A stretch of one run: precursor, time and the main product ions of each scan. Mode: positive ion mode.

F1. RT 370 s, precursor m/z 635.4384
[158.9670 141], [225.9969 168], [226.2543 38], [226.7845 124], [226.9763 178], [263.0886 249], [277.0406 157], [283.9572 86], [296.0464 195], [303.0597 157], [357.1461 124], [365.1252 173], [371.1845 195], [372.9697 92], [373.1696 173], [383.1979 168], [391.0769 130], [419.1666 281], [439.3210 205], [452.1155 124], [547.5356 27], [551.1368 130], [552.1138 114], [632.4590 146], [633.3552 146], [635.4304 1000]

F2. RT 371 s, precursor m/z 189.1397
[116.0437 204], [117.0752 167], [119.0604 208], [121.0800 338], [143.0720 190], [144.0736 218], [144.9972 208], [145.0715 199], [147.0898 190], [148.0981 171], [159.9398 185], [161.1070 324], [162.9822 222], [171.0687 139], [173.1052 139], [173.2047 120], [174.0912 79], [187.1178 236], [189.1392 1000]

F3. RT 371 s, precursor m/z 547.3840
[153.0927 166], [199.1567 184], [219.1265 170], [220.0674 144], [220.9393 170], [230.9126 117], [234.2941 184], [234.9648 184], [267.1235 188], [285.8253 135], [302.0146 130], [320.8385 121], [344.1488 139], [353.0373 215], [357.1629 193], [365.1436 161], [374.1665 184], [374.8059 144], [375.1258 108], [386.8694 121], [394.3110 175], [413.2511 148], [441.1130 161], [463.3103 161], [464.8667 130], [473.0644 117], [476.7380 179], [486.4167 135], [489.3313 157], [495.9265 152], [498.1852 112], [503.6642 152], [511.0162 233], [541.3273 135], [545.3961 197], [547.3889 1000]

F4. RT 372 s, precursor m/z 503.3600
[159.9951 63], [173.0842 88], [189.0995 185], [190.9789 210], [208.9935 273], [215.0533 171], [230.1085 185], [246.0854 219], [246.9698 112], [255.2295 190], [260.8692 146], [268.9840 210], [276.8918 141], [279.0553 137], [292.9487 122], [301.8900 244], [304.1454 161], [314.9760 224], [328.2460 68], [329.0831 141], [336.1248 166], [353.2728 190], [365.1358 127], [371.1559 161], [373.1738 229], [384.0987 171], [414.1659 176], [419.1711 171], [419.8233 88], [421.1292 181], [437.2588 98], [442.2170 146], [444.1570 112], [458.1537 229], [501.2504 137], [503.3547 1000]

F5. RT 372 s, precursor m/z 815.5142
[155.0691 162], [202.8474 113], [215.0912 181], [221.9758 125], [226.9585 140], [232.0586 151], [266.0394 332], [268.0418 143], [287.1458 143], [329.1336 140], [340.8300 117], [357.1440 185], [371.1580 117], [372.1711 147], [376.1865 170], [388.2720 136], [391.1166 147], [400.1544 140], [401.9440 158], [437.1714 113], [438.8376 170], [452.9118 219], [455.1340 158], [458.8270 121], [467.2812 121], [515.1410 132], [521.7528 128], [532.8356 125], [580.0413 174], [598.3311 147], [607.7001 117], [651.1299 140], [692.7700 113], [768.2322 125], [794.0474 185], [815.5135 1000]

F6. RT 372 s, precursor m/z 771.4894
[170.0964 126], [199.1566 129], [227.1745 148], [242.9111 152], [248.0344 116], [249.0416 142], [266.0532 161], [267.0551 148], [293.2452 100], [309.3007 139], [331.1153 216], [339.9744 139], [357.1515 110], [365.1358 148], [371.1685 187], [391.1284 171], [419.1711 116], [447.1401 126], [460.8586 106], [467.9096 106], [483.2086 106], [493.1335 155], [507.2706 119], [523.2268 126], [569.1163 145], [577.7140 103], [581.0675 119], [600.9043 161], [685.3929 110], [708.6118 126], [713.7708 139], [718.3564 119], [721.3788 119], [728.3287 116], [769.3525 103], [771.4908 1000]

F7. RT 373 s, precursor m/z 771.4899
[107.9815 57], [132.9792 51], [214.1157 54], [230.1178 68], [243.1252 59], [300.8811 54], [319.9692 76], [340.9330 81], [359.2157 51], [368.1121 66], [371.1810 105], [389.1667 66], [390.0703 52], [392.8701 83], [393.3200 61], [403.2379 54], [419.2281 47], [422.4987 46], [429.1479 79], [442.7552 68], [451.7774 49], [456.1367 57], [502.1108 74], [507.2823 52], [512.0514 62], [584.1950 66], [629.6647 54], [648.4664 74], [685.3819 56], [697.6609 68], [699.3705 86], [700.9504 62], [733.6830 59], [738.9540 56], [741.4178 59], [771.4833 1000]

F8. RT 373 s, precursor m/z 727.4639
[155.0616 61], [155.8731 82], [199.0864 86], [244.1317 92], [244.9441 86], [258.8736 80], [265.1752 76], [271.1427 86], [287.1469 86], [347.1645 76], [371.1627 78], [372.2209 90], [376.1826 84], [385.1734 69], [440.8077 84], [451.2149 80], [465.9399 76], [507.2751 63], [513.9492 73], [530.8161 71], [552.9658 78], [583.1756 65], [641.3146 78], [641.3663 88], [641.6524 76], [654.7612 71], [655.3572 76], [685.4451 73], [695.7592 69], [704.8657 73], [704.9027 71], [716.0272 63], [721.8600 65], [724.3970 67], [725.0453 84], [727.4564 1000]

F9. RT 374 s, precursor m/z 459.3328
[144.0138 250], [182.8946 250], [185.9950 280], [194.0303 167], [226.0031 417], [243.9794 371], [247.7524 38], [338.9257 432], [340.1506 288], [354.7146 371], [359.1403 121], [365.0788 197], [371.1619 348], [372.1556 144], [378.8161 227], [391.1363 273], [400.2022 265], [402.9102 394], [439.7094 258], [459.3285 1000]

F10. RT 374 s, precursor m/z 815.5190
[107.9691 260], [190.0230 176], [195.8388 260], [220.0641 211], [222.9376 194], [232.0693 132], [258.0673 229], [264.0388 207], [266.0519 207], [277.1237 141], [292.0297 163], [296.9994 172], [298.0205 159], [300.8673 167], [302.9456 220], [310.0678 172], [324.0060 150], [336.2708 159], [357.1477 176], [358.1377 176], [365.2119 286], [385.9499 203], [391.1284 163], [399.8877 154], [413.0770 176], [439.4549 154], [457.0978 159], [458.0941 181], [590.2188 203], [622.0168 189], [631.9191 242], [653.0663 141], [727.4594 220], [761.1490 207], [771.5015 150], [815.5254 1000]

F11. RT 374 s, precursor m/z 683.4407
[133.0572 451], [166.1994 746], [185.0787 408], [201.0994 859], [232.0905 718], [243.1252 422], [245.1061 704], [271.2771 380], [281.3174 493], [283.9977 451], [316.8616 465], [357.1452 676], [358.1490 634], [371.1739 634], [372.1441 563], [391.1978 761], [419.2241 563], [421.2304 507], [425.9626 676], [430.8277 563], [483.2218 479], [483.8476 521], [485.2715 451], [493.1380 507], [497.4301 591], [505.5149 620], [568.0912 437], [597.3256 930], [598.3066 451], [598.3201 437], [611.3561 479], [614.8204 591], [625.3571 408], [647.8533 591], [679.4295 451], [680.4467 1000]

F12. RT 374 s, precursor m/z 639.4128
[140.0692 145], [156.9460 237], [185.0760 301], [197.0696 215], [217.0484 151], [228.1264 140], [244.9129 237], [310.1940 210], [327.1975 161], [356.7604 210], [357.1515 393], [358.1565 210], [371.1695 177], [372.8048 215], [373.1700 161], [374.1857 161], [375.1989 274], [381.2915 172], [387.1982 237], [388.2838 161], [392.1959 188], [410.3309 194], [411.0771 188], [439.1504 210], [469.1547 167], [505.1123 161], [513.2997 188], [523.1039 204], [528.2513 145], [576.0553 156], [591.0944 204], [596.1617 247], [597.1633 151], [636.3245 145], [636.3848 161], [639.4042 1000]

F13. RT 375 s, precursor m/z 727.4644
[128.8621 43], [128.9525 36], [150.9383 43], [169.0883 41], [185.0789 52], [199.0914 35], [214.1176 35], [227.1357 36], [229.0957 39], [230.1104 39], [243.1224 46], [259.1122 39], [262.0925 52], [262.1151 32], [275.1198 35], [287.1423 34], [298.9236 35], [303.1400 35], [315.1672 36], [347.1762 33], [353.1535 37], [365.1255 33], [371.1621 87], [392.8548 35], [404.2381 44], [419.2335 36], [440.1691 39], [479.2564 76], [524.7355 49], [641.3593 57], [642.3532 40], [655.3528 34], [675.4777 36], [685.4198 33], [718.6934 33], [727.4607 1000]

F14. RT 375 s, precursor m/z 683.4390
[128.9525 51], [170.0992 52], [199.0895 64], [215.0914 58], [218.0703 77], [226.9558 61], [243.1199 155], [243.9361 67], [262.1054 67], [303.1504 58], [324.8584 59], [331.1695 71], [336.1288 69], [339.1790 62], [342.8728 51], [348.1891 68], [355.1274 54], [371.1713 59], [419.2221 54], [460.1202 59], [463.7691 65], [474.3210 56], [477.1905 51], [502.2229 54], [538.8254 56], [550.6334 51], [584.9127 56], [597.3254 195], [598.3490 80], [604.3348 62], [630.0649 52], [630.1049 51], [651.4151 64], [680.4765 59], [681.5122 56], [683.4362 1000]

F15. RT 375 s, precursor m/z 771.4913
[171.0558 203], [278.8296 311], [281.1575 176], [301.1404 196], [308.9337 324], [359.1557 230], [365.1591 155], [367.1509 189], [369.0716 223], [371.1699 196], [371.8566 216], [395.0789 209], [398.1984 142], [399.1562 223], [399.1880 622], [401.1787 216], [415.0985 176], [427.2457 270], [435.1352 196], [440.1691 250], [461.2138 311], [524.9908 189], [558.6533 243], [559.0862 284], [577.7386 243], [602.1742 270], [610.0631 351], [642.0615 196], [645.3640 230], [683.4360 223], [685.3918 263], [700.0715 169], [713.3304 216], [723.9907 189], [758.5603 216], [771.4888 1000]

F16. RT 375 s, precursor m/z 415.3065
[109.0951 273], [201.1363 273], [273.9886 281], [282.2164 273], [297.2845 248], [343.6693 116], [353.2733 207], [368.1584 331], [372.1588 347], [373.1281 331], [374.1707 380], [396.2468 231], [415.3041 1000]

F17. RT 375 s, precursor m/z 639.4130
[103.0365 76], [111.0370 84], [138.0883 76], [142.0502 162], [142.0668 105], [149.0638 72], [156.0796 79], [171.0714 64], [185.0789 67], [199.0956 76], [200.0905 67], [214.1060 79], [216.8230 69], [218.0657 71], [228.0816 93], [244.1165 83], [259.1163 77], [288.1419 83], [301.1519 165], [315.1919 93], [316.7592 64], [319.1619 86], [347.1752 76], [361.1959 102], [363.1385 88], [375.1964 115], [391.2194 76], [412.0345 84], [419.1715 81], [513.2822 74], [541.5547 74], [553.2920 83], [554.3445 65], [561.3521 86], [637.3900 79], [639.4095 1000]

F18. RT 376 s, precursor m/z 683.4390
[98.0319 34], [123.9350 34], [140.9563 37], [142.9720 35], [188.0556 38], [199.0954 76], [200.1034 58], [214.1195 67], [215.0945 39], [218.0733 40], [246.1049 46], [258.1537 34], [259.1653 50], [263.1310 43], [284.9815 45], [301.1437 38], [320.1403 35], [331.1609 40], [337.9630 41], [346.0457 47], [359.3027 35], [363.1801 41], [365.1479 40], [366.1370 39], [435.2325 49], [458.7719 36], [493.3770 34], [512.8176 39], [557.3245 40], [597.3292 63], [598.3361 56], [611.3394 34], [660.0739 41], [681.3405 40], [681.5015 54], [683.4327 1000]

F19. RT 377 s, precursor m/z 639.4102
[122.0433 44], [130.1167 40], [139.0699 39], [155.0614 51], [156.0796 44], [170.0836 59], [171.0713 45], [188.0556 43], [192.8844 43], [218.0795 44], [232.8706 60], [241.7989 41], [244.1288 39], [278.8261 42], [287.1494 56], [311.1343 44], [311.3029 42], [315.1706 39], [324.1125 58], [325.8922 48], [347.1688 73], [359.1528 41], [361.1946 70], [371.1544 41], [376.1936 44], [391.1880 81], [391.2231 52], [419.2243 41], [513.3226 46], [521.1396 44], [553.2875 80], [554.3148 64], [567.3214 50], [568.3193 39], [606.4795 43], [639.4067 1000]

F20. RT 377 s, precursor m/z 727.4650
[107.9712 139], [112.0522 157], [132.9862 132], [158.9597 132], [193.0586 199], [215.0943 125], [287.0044 196], [292.0299 121], [301.1332 310], [318.8596 142], [347.1536 128], [354.8872 135], [358.0098 121], [371.1750 121], [373.1779 114], [377.0365 110], [405.1068 121], [420.8682 117], [436.2318 153], [446.2571 135], [448.2269 114], [452.0992 128], [452.2770 125], [482.6710 125], [507.1320 114], [531.1879 149], [537.1033 132], [550.2409 114], [641.3655 132], [641.4008 114], [642.3639 174], [665.6028 117], [699.0920 171], [705.5322 174], [721.6360 114], [727.4589 1000]

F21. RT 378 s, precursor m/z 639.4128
[111.0413 32], [128.0431 31], [140.0833 31], [142.0627 31], [155.0666 72], [156.0732 35], [171.0660 78], [183.1019 67], [185.0767 30], [199.0948 57], [202.0836 36], [213.1138 34], [215.0883 30], [224.1219 31], [244.1504 35], [245.2089 42], [262.1019 38], [271.1558 31], [287.1387 58], [296.9308 32], [300.9708 31], [301.1425 47], [308.9823 33], [311.9140 39], [344.1856 32], [360.2349 34], [375.1897 31], [375.2220 41], [391.9318 54], [463.8029 33], [491.3275 31], [527.8259 32], [553.3142 48], [564.2268 37], [631.1387 31], [639.4064 1000]

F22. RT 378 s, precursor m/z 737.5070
[126.8970 65], [128.0588 100], [187.1068 68], [199.0948 103], [207.1017 89], [224.0862 119], [227.1324 81], [287.9321 98], [302.1425 70], [302.8937 65], [350.7597 84], [371.1656 127], [372.1669 100], [379.0950 114], [388.1857 100], [407.8913 127], [423.7883 62], [430.1173 79], [461.2090 65], [464.1372 87], [478.7302 87], [506.9254 79], [511.9657 95], [534.9280 70], [543.1717 81], [581.5809 89], [588.1897 100], [606.8222 76], [624.0984 81], [657.4171 100], [708.8978 92], [718.4097 103], [734.5619 133], [735.4414 81], [735.4895 144], [737.5044 1000]

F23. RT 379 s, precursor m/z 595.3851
[127.0348 40], [142.0615 24], [142.0785 28], [144.0544 26], [155.0692 60], [155.0988 27], [156.0707 41], [171.0552 64], [183.0992 30], [188.0663 24], [199.0941 39], [200.1028 31], [201.0740 30], [214.1098 24], [215.0924 32], [218.0779 28], [232.0847 54], [243.1215 93], [259.1169 36], [271.1483 27], [319.1472 27], [331.1739 89], [335.3954 27], [347.1634 29], [375.2015 40], [469.2494 34], [471.2564 36], [491.0187 25], [509.2817 172], [510.2881 44], [523.3088 24], [551.3616 25], [583.1275 27], [588.2863 26], [588.5276 37], [595.3824 1000]

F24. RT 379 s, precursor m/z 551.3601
[98.0357 65], [111.0415 103], [113.0636 46], [115.9579 45], [127.0339 60], [141.0541 50], [156.0720 49], [165.9249 64], [171.0639 46], [180.1808 45], [188.0609 55], [199.0925 47], [211.8923 56], [215.0955 41], [215.1233 48], [232.1026 49], [238.9568 44], [248.2068 55], [270.1702 55], [298.9164 56], [302.1459 57], [303.1321 54], [305.8939 53], [308.9193 46], [332.3732 59], [425.2194 94], [426.2095 45], [428.8758 47], [465.2493 232], [466.2464 96], [479.2224 47], [479.2713 46], [483.7994 53], [484.8769 67], [532.8677 48], [551.3538 1000]

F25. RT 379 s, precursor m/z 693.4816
[99.9327 31], [119.0886 66], [128.9568 59], [227.9551 46], [240.9144 35], [259.9410 45], [277.1369 32], [289.8909 41], [299.1436 50], [301.1430 59], [311.2991 37], [357.8477 50], [369.8248 48], [373.3430 41], [374.8712 45], [396.1354 42], [413.2671 43], [419.1780 74], [420.1781 50], [442.8074 46], [447.7716 46], [465.0553 31], [480.2818 36], [525.2729 41], [535.9872 57], [545.2610 32], [568.0959 40], [593.1719 41], [606.2340 47], [627.1002 40], [643.2010 33], [643.2414 31], [676.9519 50], [682.8629 43], [685.3773 56], [693.4803 1000]

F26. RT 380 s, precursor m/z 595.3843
[123.1230 81], [171.0634 58], [215.0930 59], [236.9672 83], [259.1105 71], [261.1071 78], [261.1457 63], [275.8560 64], [279.8737 56], [315.1856 93], [316.2347 78], [318.7420 83], [325.0409 64], [326.8771 49], [331.1736 178], [345.2091 52], [347.1792 69], [354.0138 56], [362.9256 47], [371.1579 63], [375.1911 66], [379.2848 71], [388.4798 90], [401.1861 64], [417.8640 59], [427.8377 68], [453.2082 76], [495.0756 71], [509.2693 95], [510.2693 56], [521.7209 68], [570.3941 73], [585.7401 83], [592.4111 68], [593.3803 69], [595.3821 1000]

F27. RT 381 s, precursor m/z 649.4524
[111.0431 36], [175.0351 32], [250.1704 36], [255.1245 43], [255.1690 32], [264.9191 33], [282.8784 41], [311.1937 49], [322.1516 32], [352.1812 29], [357.1251 33], [367.7112 34], [371.1791 47], [371.8868 33], [388.1347 46], [417.6565 44], [419.1934 27], [425.1701 31], [448.8208 37], [449.2679 41], [450.7752 33], [481.2667 61], [482.2814 45], [487.3254 43], [505.1211 33], [519.9540 47], [559.3961 39], [580.0699 48], [587.3210 27], [598.5938 41], [600.4115 33], [616.4943 31], [629.3599 32], [631.3737 39], [647.8024 27], [649.4503 1000]

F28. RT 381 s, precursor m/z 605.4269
[142.0524 42], [205.9375 24], [226.2334 33], [251.1820 37], [273.2672 33], [301.1227 34], [311.1130 60], [314.7817 23], [323.0095 36], [330.2394 26], [337.1728 41], [371.3497 50], [404.8180 49], [406.8067 34], [419.0446 51], [420.3168 37], [437.2260 38], [458.8397 26], [489.1857 29], [495.8642 44], [496.3917 42], [499.1848 36], [522.5895 31], [557.2093 40], [565.1301 33], [565.2247 34], [568.0579 42], [569.4485 38], [574.8233 33], [600.6115 52], [602.5348 50], [602.6227 24], [603.3705 40], [605.4224 1000]

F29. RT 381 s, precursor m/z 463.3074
[96.8628 143], [133.0595 177], [142.0571 143], [175.0851 186], [186.0845 245], [186.8972 80], [186.9217 122], [234.9036 84], [243.1220 139], [279.0020 127], [281.9286 84], [287.9996 139], [289.1390 131], [291.0237 110], [345.2091 211], [352.8165 169], [370.8397 46], [371.2729 118], [377.1986 135], [378.0919 228], [384.4108 177], [391.2307 135], [399.1277 165], [401.1662 89], [402.1474 122], [411.8925 89], [415.3290 122], [419.1773 228], [440.2353 51], [457.3318 68], [458.1493 156], [461.2944 127], [463.3032 1000]

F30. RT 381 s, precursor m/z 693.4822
[163.0685 359], [200.1043 685], [212.8901 348], [214.0300 250], [245.1091 348], [246.9197 554], [252.9863 348], [270.1996 457], [272.8232 239], [273.1751 304], [279.0419 337], [287.9591 457], [289.9247 478], [297.0611 533], [301.1503 543], [303.1292 413], [371.1694 424], [387.1354 261], [399.1079 304], [409.9438 413], [411.2102 391], [415.1587 272], [419.1859 1000], [420.1658 337], [437.1713 239], [486.7895 391], [507.3915 293], [585.7786 435], [585.8123 272], [623.4272 283], [655.8972 239], [679.0766 348], [685.4084 283], [690.3622 424], [691.4608 391], [693.4915 685]

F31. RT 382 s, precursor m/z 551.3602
[97.9864 47], [111.0535 82], [133.0594 64], [142.0689 52], [150.9086 40], [156.0669 70], [158.9619 49], [168.1111 62], [171.0658 50], [186.0866 73], [188.0634 59], [199.0936 102], [201.0907 44], [215.0822 46], [245.1152 57], [258.1437 53], [287.1454 46], [303.9334 43], [310.0990 54], [373.1581 46], [419.1707 44], [424.1977 59], [425.2141 100], [426.2087 44], [465.2422 173], [466.2402 37], [467.2679 43], [468.9128 39], [473.2672 46], [493.2657 44], [496.2850 37], [522.9305 39], [524.3150 67], [529.3034 57], [549.3627 50], [551.3538 1000]

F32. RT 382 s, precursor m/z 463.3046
[98.9779 99], [112.9894 92], [116.0607 90], [127.0354 150], [134.0669 85], [155.8829 105], [184.8051 101], [199.0912 85], [212.8551 117], [215.1260 74], [237.1203 137], [246.1508 67], [271.1982 81], [277.0107 67], [307.0992 67], [309.0135 101], [320.2216 58], [337.1649 152], [353.0518 61], [355.8096 105], [362.9140 49], [375.1561 61], [377.1938 85], [378.2658 123], [382.1077 65], [383.1589 61], [398.1182 83], [401.1756 47], [419.1870 72], [423.8247 67], [441.1417 78], [447.3207 58], [456.0937 70], [458.8010 70], [461.2983 78], [463.3057 1000]

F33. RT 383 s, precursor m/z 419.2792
[130.0620 147], [135.1108 110], [142.0618 177], [155.0701 137], [171.0737 137], [177.0843 137], [199.9662 130], [204.9845 157], [218.0728 120], [227.9429 127], [250.8633 130], [277.1134 147], [284.2758 110], [293.1380 151], [294.1420 97], [297.2770 100], [302.7237 70], [311.1619 117], [333.1499 161], [359.7172 87], [380.1572 97], [419.2754 1000]

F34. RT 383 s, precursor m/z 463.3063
[127.0358 62], [129.0403 65], [134.1705 46], [157.0754 68], [171.0656 65], [187.0878 94], [189.0198 65], [191.0364 51], [199.0973 55], [203.0995 68], [209.0105 60], [218.0785 60], [226.9612 55], [230.1657 67], [262.9141 65], [268.1193 48], [284.9842 71], [290.0565 60], [297.0161 68], [300.6838 77], [303.9610 73], [335.0523 61], [337.1498 137], [342.0799 49], [344.8242 51], [364.9261 55], [365.1504 49], [383.1781 57], [385.1950 61], [385.2935 67], [386.3169 67], [419.6962 82], [420.1938 49], [458.8135 62], [458.8519 49], [463.3034 1000]

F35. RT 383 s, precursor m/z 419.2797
[102.1231 92], [123.0765 129], [127.0337 210], [156.0692 129], [181.9347 136], [195.2268 151], [208.0161 118], [222.0941 158], [249.8019 66], [257.1021 162], [258.2011 114], [266.7782 132], [292.1619 191], [293.1360 265], [295.1428 92], [306.7573 70], [308.8803 118], [320.2036 162], [328.9598 18], [335.1616 169], [396.9750 195], [406.2523 169], [419.2740 1000]

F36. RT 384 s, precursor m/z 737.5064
[147.0122 118], [194.0383 111], [199.0692 156], [202.0033 122], [271.1390 122], [301.1361 76], [306.1615 156], [317.9568 87], [324.8898 132], [328.9021 128], [346.2189 132], [353.1563 111], [355.1939 108], [371.1689 177], [380.6538 52], [390.3016 56], [395.1649 111], [399.9109 142], [522.1067 90], [587.8075 90], [617.8137 160], [642.0396 118], [645.7769 104], [668.1815 73], [677.0596 35], [689.4412 76], [720.7898 35], [730.2733 73], [733.5093 83], [734.6255 45], [735.0841 62], [735.4738 101], [737.5040 1000]

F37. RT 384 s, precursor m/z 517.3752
[111.0388 562], [143.0217 640], [157.0679 625], [164.0737 515], [165.0874 656], [194.1160 578], [199.1001 1000], [222.8986 578], [265.9174 625], [279.1679 297], [284.2690 250], [311.1266 375], [321.9154 469], [324.7032 484], [332.2720 328], [336.8362 266], [347.2307 594], [349.1838 344], [349.2400 797], [371.1750 766], [371.8255 531], [375.2484 734], [385.6600 609], [387.8401 766], [399.2147 344], [407.4768 359], [432.1541 484], [459.8842 640], [480.9704 312], [483.8118 344], [512.9021 375]

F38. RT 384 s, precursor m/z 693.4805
[132.9836 36], [161.0161 48], [163.0632 50], [225.1716 37], [226.9402 40], [243.9386 47], [270.9129 43], [271.0931 55], [301.1154 46], [305.8760 32], [315.2511 64], [321.8833 52], [346.8413 71], [349.1619 39], [359.1580 51], [371.1625 68], [372.1686 56], [385.1677 43], [386.8922 43], [411.8637 51], [419.3986 43], [445.1216 55], [453.0085 44], [467.6506 67], [478.1505 50], [500.8130 37], [557.0206 39], [580.8076 31], [623.4114 46], [633.1895 37], [667.1631 33], [673.4032 40], [691.0569 31], [691.4703 42], [691.8682 37], [693.4749 1000]

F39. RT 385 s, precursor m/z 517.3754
[165.0288 36], [182.8865 26], [188.0499 25], [194.0774 36], [199.0892 30], [213.0556 40], [237.1235 43], [243.0786 25], [259.0689 34], [277.7369 41], [293.9545 58], [301.1020 39], [303.8331 34], [304.8678 38], [310.3832 26], [317.2230 36], [323.1025 34], [331.1551 31], [340.0771 41], [344.9688 31], [349.1923 47], [350.1970 32], [351.1884 42], [365.9691 32], [385.1604 32], [393.2528 34], [423.1206 31], [425.3178 45], [462.5649 31], [468.4866 32], [480.9275 41], [484.7936 28], [505.3671 38], [511.3669 28], [514.3823 44], [517.3754 1000]

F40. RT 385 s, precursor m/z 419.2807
[116.9093 84], [120.0898 153], [123.1186 149], [127.1258 107], [199.0861 119], [218.9143 138], [246.8666 161], [252.8059 153], [293.0884 161], [293.1327 126], [298.0876 130], [301.2229 92], [306.3291 188], [333.1501 176], [363.1266 54], [384.0597 134], [416.3031 115], [419.2808 1000]

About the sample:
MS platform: maXis
Study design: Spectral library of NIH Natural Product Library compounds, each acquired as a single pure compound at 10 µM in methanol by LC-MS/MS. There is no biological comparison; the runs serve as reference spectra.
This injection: method: Bruker maXis qTOF, positive ESI, C18 reversed phase LC-MS/MS; material: natural product library compound MLS000737867; run type: standard
Title: NIH Natural Products Library
Accession: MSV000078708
